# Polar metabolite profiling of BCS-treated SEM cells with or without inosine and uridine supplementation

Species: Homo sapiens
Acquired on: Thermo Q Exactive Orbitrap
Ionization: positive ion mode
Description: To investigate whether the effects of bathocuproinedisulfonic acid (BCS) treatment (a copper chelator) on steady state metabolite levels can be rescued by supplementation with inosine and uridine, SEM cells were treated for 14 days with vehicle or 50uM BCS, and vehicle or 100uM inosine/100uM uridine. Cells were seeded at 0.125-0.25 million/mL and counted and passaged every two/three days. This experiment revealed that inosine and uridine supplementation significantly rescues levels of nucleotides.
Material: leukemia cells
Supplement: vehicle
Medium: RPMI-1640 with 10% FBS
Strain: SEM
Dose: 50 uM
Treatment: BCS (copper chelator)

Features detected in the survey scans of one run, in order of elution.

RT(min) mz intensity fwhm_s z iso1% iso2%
4.90 476.306 1.5e5 23 - - -
4.90 188.092 1.1e5 16 - - -
4.90 472.275 1.0e5 12 - - -
4.90 545.036 9.4e4 13 - - -
4.90 203.062 9.2e4 7 - - -
4.90 396.199 7.6e4 18 - - -
4.92 620.435 2.5e5 210 - - -
4.92 432.279 1.6e5 29 - - -
4.92 371.315 1.4e5 112 - - -
4.92 707.540 1.2e5 43 - - -
4.92 537.192 1.2e5 22 - - -
4.92 816.643 1.2e5 53 - - -
4.92 719.576 1.1e5 35 - - -
4.92 190.071 1.1e5 33 - - -
4.92 381.170 1.0e5 14 - - -
4.92 418.946 8.6e4 12 - - -
4.92 296.097 7.7e4 8 - - -
4.94 364.989 5.6e5 55 - - -
4.94 156.065 2.3e5 43 - - -
4.94 477.950 1.8e5 38 - - -
4.94 119.085 1.8e5 29 - - -
4.94 748.576 1.6e5 38 - - -
4.94 87.623 1.3e5 37 - - -
4.94 335.105 1.2e5 16 - - -
4.94 72.050 1.0e5 100 - - -
4.94 665.464 1.0e5 42 - - -
4.94 754.569 9.4e4 12 - - -
4.94 315.228 9.3e4 29 - - -
4.95 216.087 1.8e5 18 - - -
4.95 314.146 1.5e5 51 - - -
4.95 305.268 1.2e5 36 - - -
4.95 144.081 1.1e5 25 - - -
4.95 681.482 1.1e5 87 - - -
4.95 328.109 1.0e5 44 - - -
4.95 123.080 1.0e5 46 - - -
4.95 730.573 9.7e4 44 - - -
4.95 261.131 9.6e4 6 - - -
4.95 216.196 9.3e4 36 - - -
4.95 152.047 8.7e4 10 - - -
4.97 232.154 3.3e5 17 - - -
4.97 71.939 2.3e5 55 - - -
4.97 84.508 2.0e5 13 - - -
4.97 155.075 1.9e5 24 - - -
4.97 350.326 1.4e5 69 - - -
4.97 90.547 1.4e5 38 - - -
4.97 815.465 1.2e5 7 - - -
4.97 770.602 1.2e5 25 - - -
4.97 294.115 1.1e5 57 - - -
4.97 315.264 1.1e5 32 - - -
4.97 614.482 1.0e5 12 - - -
4.97 174.112 9.6e4 9 - - -
4.97 368.315 9.4e4 21 - - -
4.97 84.620 9.1e4 75 - - -
4.97 702.539 9.0e4 29 - - -
4.97 814.686 8.4e4 14 - - -
4.97 218.102 8.4e4 10 - - -
4.97 792.553 7.9e4 21 - - -
4.99 380.167 3.4e5 75 - - -
4.99 157.071 2.7e5 20 - - -
4.99 206.066 2.4e5 41 - - -
4.99 438.378 2.0e5 162 - - -
4.99 230.175 1.3e5 58 - - -
4.99 403.118 1.3e5 50 - - -
4.99 164.055 1.3e5 23 - - -
4.99 773.586 1.3e5 43 - - -
4.99 798.632 1.2e5 21 - - -
4.99 247.088 1.1e5 46 - - -
4.99 705.581 9.4e4 13 - - -
4.99 533.388 9.3e4 16 - - -
4.99 240.152 8.9e4 21 - - -
5.01 135.027 2.6e5 22 - - -
5.01 127.073 2.4e5 20 - - -
5.01 270.315 2.1e5 51 - - -
5.01 189.123 2.0e5 23 - - -
5.01 107.065 1.9e5 23 - - -
5.01 838.628 1.8e5 65 1 56 -
5.01 163.071 1.7e5 23 - - -
5.01 87.399 1.4e5 63 - - -
5.01 577.413 1.1e5 22 - - -
5.01 276.088 1.0e5 13 - - -
5.01 791.624 9.3e4 84 - - -
5.01 151.058 9.0e4 14 - - -
5.01 108.060 8.7e4 7 - - -
5.03 168.011 2.7e5 59 - - -
5.03 173.056 2.3e5 30 - - -
5.03 158.076 1.8e5 15 - - -
5.03 119.085 1.8e5 47 - - -
5.03 521.083 1.7e5 39 1 46 -
5.03 256.263 8.3e4 8 - - -
5.03 227.103 7.4e4 10 - - -
5.05 815.634 1.8e5 37 - - -
5.05 310.110 1.4e5 60 - - -
5.05 203.175 1.1e5 20 - - -
5.05 156.124 1.1e5 12 - - -
5.05 147.080 1.0e5 42 - - -
5.05 326.253 9.2e4 13 - - -
5.05 139.050 8.8e4 15 - - -
5.05 172.067 8.6e4 10 - - -
5.05 111.059 8.5e4 10 - - -
5.05 195.076 8.0e4 17 - - -
5.07 137.045 4.1e5 24 - - -
5.07 140.044 3.8e5 23 - - -
5.07 237.196 2.8e5 61 - - -
5.07 287.232 2.2e5 33 - - -
5.07 172.060 2.1e5 58 - - -
5.07 118.065 1.8e5 31 - - -
5.07 138.055 1.8e5 18 - - -
5.07 90.547 1.5e5 10 - - -
5.07 224.076 1.4e5 24 - - -
5.07 184.170 1.1e5 12 - - -
5.07 752.513 1.1e5 29 - - -
5.07 157.078 9.2e4 18 - - -
5.07 291.252 9.0e4 8 - - -
5.07 156.020 9.0e4 17 - - -
5.07 766.572 8.0e4 26 - - -
5.09 146.060 1.9e5 21 - - -
5.09 283.175 1.5e5 63 - - -
5.09 380.984 1.4e5 40 - - -
5.09 650.467 1.2e5 88 - - -
5.09 111.055 1.2e5 14 - - -
5.11 775.638 1.2e5 52 - - -
5.11 204.134 9.2e4 18 - - -
5.13 351.010 2.0e5 45 - - -
5.13 215.131 1.3e5 13 - - -
5.13 337.031 1.2e5 38 - - -
5.13 461.207 1.1e5 50 - - -
5.13 126.055 9.0e4 55 - - -
5.13 248.093 8.1e4 10 - - -
5.13 367.269 7.8e4 8 - - -
5.13 754.569 6.8e4 10 - - -
5.13 128.034 6.7e4 10 - - -
5.15 192.138 2.1e5 58 - - -
5.15 159.092 1.7e5 23 - - -
5.15 502.244 1.2e5 45 - - -
5.15 417.997 1.2e5 20 - - -
5.15 242.175 1.2e5 92 - - -
5.15 720.587 1.2e5 47 - - -
5.15 203.062 1.1e5 59 - - -
5.15 269.211 9.7e4 23 - - -
5.15 139.050 9.4e4 40 - - -
5.15 621.439 9.0e4 42 - - -
5.15 404.308 7.6e4 6 - - -
5.17 86.060 1.5e5 50 - - -
5.17 445.177 1.1e5 15 - - -
5.17 251.046 1.0e5 63 - - -
5.17 152.047 9.3e4 54 - - -
5.17 365.994 9.2e4 12 - - -
5.17 730.537 8.4e4 12 - - -
5.17 240.152 7.3e4 24 - - -
5.19 114.066 2.0e5 40 - - -
5.19 150.112 1.1e5 81 - - -
5.19 705.582 9.8e4 10 - - -
5.19 448.233 8.7e4 12 - - -
5.19 261.131 7.4e4 9 - - -
5.20 203.139 7.0e5 25 1 11 -
5.20 204.087 6.5e5 62 - - -
5.20 101.071 1.9e5 10 - - -
5.20 130.061 1.8e5 50 - - -
5.20 398.010 1.5e5 45 - - -
5.20 136.039 1.4e5 47 - - -
5.20 160.097 1.2e5 5 - - -
5.20 548.504 1.1e5 54 - - -
5.20 113.071 1.0e5 20 - - -
5.20 773.622 9.8e4 40 - - -
5.22 87.623 1.1e5 35 - - -
5.22 319.066 1.0e5 15 - - -
5.22 278.104 7.8e4 10 - - -
5.24 451.936 9.7e4 33 - - -
5.24 602.001 8.7e4 16 - - -
5.24 128.101 8.3e4 10 - - -
5.24 291.252 8.3e4 8 - - -
5.26 160.060 1.3e5 44 - - -
5.26 576.004 9.0e4 13 - - -
5.28 498.027 1.8e5 36 - - -
5.28 414.232 1.6e5 21 - - -
5.28 400.305 1.1e5 88 - - -
5.28 113.023 1.0e5 31 - - -
5.28 832.584 1.0e5 6 - - -
5.28 745.592 7.4e4 7 - - -
5.30 186.095 3.1e5 44 - - -
5.30 134.081 2.3e5 21 - - -
5.30 200.164 1.3e5 115 - - -
5.30 158.096 1.2e5 131 - - -
5.30 466.907 1.0e5 23 - - -
5.30 217.082 9.6e4 22 - - -
5.30 175.148 8.5e4 44 - - -
5.30 126.101 7.5e4 29 - - -
5.32 128.107 8.4e4 16 - - -
5.32 326.253 8.1e4 16 - - -
5.34 414.034 2.8e5 16 - - -
5.34 235.081 1.2e5 14 - - -
5.34 174.128 1.1e5 21 - - -
5.34 176.092 1.1e5 22 - - -
5.34 149.060 9.4e4 59 - - -
5.34 194.102 9.3e4 18 - - -
5.34 161.092 9.2e4 33 - - -
5.34 331.222 8.3e4 18 - - -
5.34 452.928 7.5e4 10 - - -
5.34 445.382 7.3e4 27 - - -
5.36 306.098 8.6e5 16 - - -
5.36 548.010 6.7e5 24 1 27 -
5.36 232.081 3.8e5 59 - - -
5.36 288.088 1.7e5 21 - - -
5.36 144.138 1.5e5 66 - - -
5.36 102.051 1.3e5 16 - - -
5.36 102.027 1.0e5 12 - - -
5.36 368.425 9.9e4 42 - - -
5.36 267.084 9.3e4 27 - - -
5.36 142.050 8.9e4 8 - - -
5.36 120.071 8.6e4 22 - - -
5.36 418.948 8.1e4 9 - - -
5.36 144.102 7.6e4 9 - - -
5.36 155.107 7.6e4 17 - - -
5.36 354.248 7.2e4 12 - - -
5.38 159.076 3.3e5 24 - - -
5.40 138.076 8.4e5 37 - - -
5.40 72.044 6.9e5 42 - - -
5.40 250.109 1.1e5 14 - - -
5.40 217.071 1.1e5 42 - - -
5.40 382.134 9.0e4 9 - - -
5.42 305.102 1.8e5 17 - - -
5.42 396.199 8.4e4 42 - - -
5.44 129.102 5.1e5 28 - - -
5.44 158.118 1.6e5 22 - - -
5.44 120.069 1.5e5 44 - - -
5.44 90.547 1.4e5 17 - - -
5.44 550.006 1.3e5 18 - - -
5.44 353.324 1.2e5 69 - - -
5.44 368.315 9.0e4 8 - - -
5.44 307.102 8.9e4 12 - - -
5.45 141.066 4.1e5 24 - - -
5.45 148.097 3.6e5 29 - - -
5.45 120.061 1.7e5 28 - - -
5.45 103.039 9.9e4 47 - - -
5.45 537.192 8.6e4 18 - - -
5.45 218.102 7.4e4 8 - - -
5.45 798.632 7.0e4 14 - - -
5.45 658.509 6.9e4 5 - - -
5.45 754.569 6.4e4 10 - - -
5.47 120.062 1.7e5 14 - - -
5.47 447.346 1.0e5 14 - - -
5.47 173.133 8.2e4 14 - - -
5.49 74.060 3.1e5 38 - - -
5.49 102.028 1.5e5 16 - - -
5.49 142.123 1.4e5 63 - - -
5.49 155.154 1.4e5 14 - - -
5.49 120.031 1.2e5 17 - - -
5.49 183.102 8.2e4 13 - - -
5.51 102.058 2.6e5 27 - - -
5.51 120.070 2.0e5 38 - - -
5.51 216.196 7.0e4 31 - - -
5.51 291.252 6.9e4 8 - - -
5.53 103.052 1.3e5 25 - - -
5.53 213.160 1.0e5 83 - - -
5.53 280.162 8.7e4 24 - - -
5.53 269.211 7.8e4 29 - - -
5.55 90.055 5.4e5 37 - - -
5.55 104.070 4.8e5 30 - - -
5.55 119.081 4.5e5 45 - - -
5.55 122.070 2.0e5 38 - - -
5.55 577.413 9.5e4 29 - - -
5.55 111.055 7.9e4 17 - - -
5.57 161.136 3.3e5 30 - - -
5.57 130.086 2.6e5 28 - - -
5.57 123.055 1.0e5 47 - - -
5.57 200.184 9.1e4 44 - - -
5.57 248.076 7.5e4 7 - - -
5.57 720.587 7.5e4 15 - - -
5.57 267.195 6.6e4 8 - - -
5.57 418.948 6.5e4 14 - - -
5.59 102.058 2.2e5 36 - - -
5.59 85.028 1.2e5 60 - - -
5.59 102.059 1.0e5 17 - - -
5.59 328.109 8.7e4 36 - - -
5.59 123.080 8.0e4 18 - - -
5.59 404.308 7.1e4 8 - - -
5.59 172.116 6.6e4 12 - - -
5.59 378.169 6.4e4 6 - - -
5.59 492.985 5.7e4 8 - - -
5.61 320.078 3.1e5 52 - - -
5.61 414.034 2.5e5 13 - - -
5.61 164.055 1.3e5 21 - - -
5.61 121.062 1.2e5 39 - - -
5.61 260.076 9.5e4 23 - - -
5.61 168.065 8.9e4 59 - - -
5.61 211.180 8.0e4 30 - - -
5.61 337.104 7.9e4 13 - - -
5.61 128.101 6.9e4 12 - - -
5.61 396.979 6.1e4 9 - - -
5.63 210.061 3.3e5 27 - - -
5.63 152.057 2.9e5 20 - - -
5.63 102.051 1.9e5 23 - - -
5.63 338.088 1.2e5 37 - - -
5.63 175.043 9.2e4 18 - - -
5.63 170.081 8.2e4 12 - - -
5.63 368.315 8.2e4 12 - - -
5.65 215.066 1.7e5 44 - - -
5.65 205.118 1.2e5 62 - - -
5.65 379.972 6.9e4 5 - - -
5.65 461.207 6.8e4 5 - - -
5.67 201.087 3.7e5 61 - - -
5.67 156.102 3.0e5 22 - - -
5.67 258.060 1.4e5 18 - - -
5.67 233.065 1.1e5 28 - - -
5.67 302.067 9.2e4 28 - - -
5.67 142.050 8.6e4 8 - - -
5.69 182.190 3.2e5 23 - - -
5.69 179.126 3.1e5 36 - - -
5.69 185.165 1.8e5 16 - - -
5.69 183.076 7.0e4 13 - - -
5.69 319.094 6.5e4 25 - - -
5.70 146.045 3.4e5 22 - - -
5.70 520.072 1.0e5 18 - - -
5.70 414.233 8.0e4 8 - - -
5.70 120.101 7.2e4 6 - - -
5.70 277.199 6.5e4 10 - - -
5.70 266.087 5.6e4 13 - - -
5.72 294.081 6.1e5 14 - - -
5.72 276.071 5.4e5 16 - - -
5.72 410.073 3.1e5 5 - - -
5.72 428.083 2.9e5 6 - - -
5.72 240.050 2.2e5 15 - - -
5.72 293.097 1.9e5 9 - - -
5.72 166.071 1.4e5 28 - - -
5.72 174.128 1.0e5 44 - - -
5.72 381.170 8.9e4 54 - - -
5.72 413.786 7.6e4 8 - - -
5.72 304.066 7.1e4 6 - - -
5.72 343.113 5.7e4 9 - - -
5.74 514.059 1.1e5 16 - - -
5.74 209.077 1.0e5 25 - - -
5.74 370.331 6.0e4 10 - - -
5.74 146.081 5.2e4 10 - - -
5.76 241.154 5.7e5 25 1 13 -
5.76 173.165 2.9e5 12 - - -
5.76 134.117 1.4e5 25 - - -
5.76 730.573 7.7e4 8 - - -
5.76 87.399 7.3e4 17 - - -
5.76 707.539 7.3e4 8 - - -
5.76 319.081 7.3e4 29 - - -
5.76 709.491 6.8e4 10 - - -
5.78 119.085 1.6e5 5 - - -
5.78 691.995 1.0e5 33 - - -
5.78 468.389 9.8e4 28 - - -
5.78 537.192 7.8e4 6 - - -
5.78 502.244 7.6e4 9 - - -
5.78 76.088 5.7e4 15 - - -
5.80 123.097 2.4e5 20 - - -
5.80 203.175 7.7e4 7 - - -
5.80 186.149 6.4e4 10 - - -
5.82 132.138 2.2e5 14 - - -
5.82 506.257 1.2e5 78 - - -
5.82 395.994 8.5e4 14 - - -
5.82 87.623 6.9e4 17 - - -
5.84 133.079 8.7e4 36 - - -
5.84 171.186 7.1e4 7 - - -
5.86 128.143 3.3e5 15 - - -
5.86 779.518 1.2e5 18 - - -
5.88 170.096 1.4e5 52 - - -
5.88 496.938 1.1e5 16 - - -
5.88 199.144 9.3e4 54 - - -
5.88 84.508 9.0e4 12 - - -
5.88 237.169 8.0e4 29 - - -
5.88 186.124 7.4e4 13 - - -
5.90 421.959 1.7e5 33 - - -
5.90 518.369 1.4e5 29 - - -
5.90 128.107 1.1e5 33 - - -
5.90 247.088 9.3e4 21 - - -
5.90 121.087 8.0e4 16 - - -
5.90 780.588 7.7e4 6 - - -
5.90 290.240 7.7e4 25 - - -
5.90 90.658 7.3e4 17 - - -
5.90 227.128 6.0e4 13 - - -
5.90 415.025 5.3e4 8 - - -
5.92 157.097 3.0e5 31 - - -
5.92 425.287 1.7e5 70 - - -
5.92 418.948 1.5e5 36 - - -
5.92 621.439 9.9e4 29 - - -
5.92 418.932 9.7e4 13 - - -
5.92 514.314 9.0e4 12 - - -
5.92 166.123 8.2e4 8 - - -
5.92 343.259 7.7e4 15 - - -
5.92 166.107 6.8e4 9 - - -
5.92 158.118 6.5e4 10 - - -
5.94 117.068 5.5e5 33 - - -
5.94 118.123 1.9e5 13 - - -
5.94 229.154 1.6e5 22 - - -
5.94 242.222 1.6e5 23 - - -
5.94 459.988 9.8e4 16 - - -
5.94 179.064 9.5e4 44 - - -
5.94 775.638 7.7e4 13 - - -
5.94 88.021 5.6e4 6 - - -
5.95 116.065 3.4e5 16 - - -
5.95 116.064 2.8e5 18 - - -
5.95 116.062 2.2e5 13 - - -
5.95 261.130 1.3e5 47 - - -
5.95 141.139 8.8e4 13 - - -
5.95 665.464 8.5e4 33 - - -
5.95 90.659 8.2e4 9 - - -
5.95 170.081 7.0e4 8 - - -
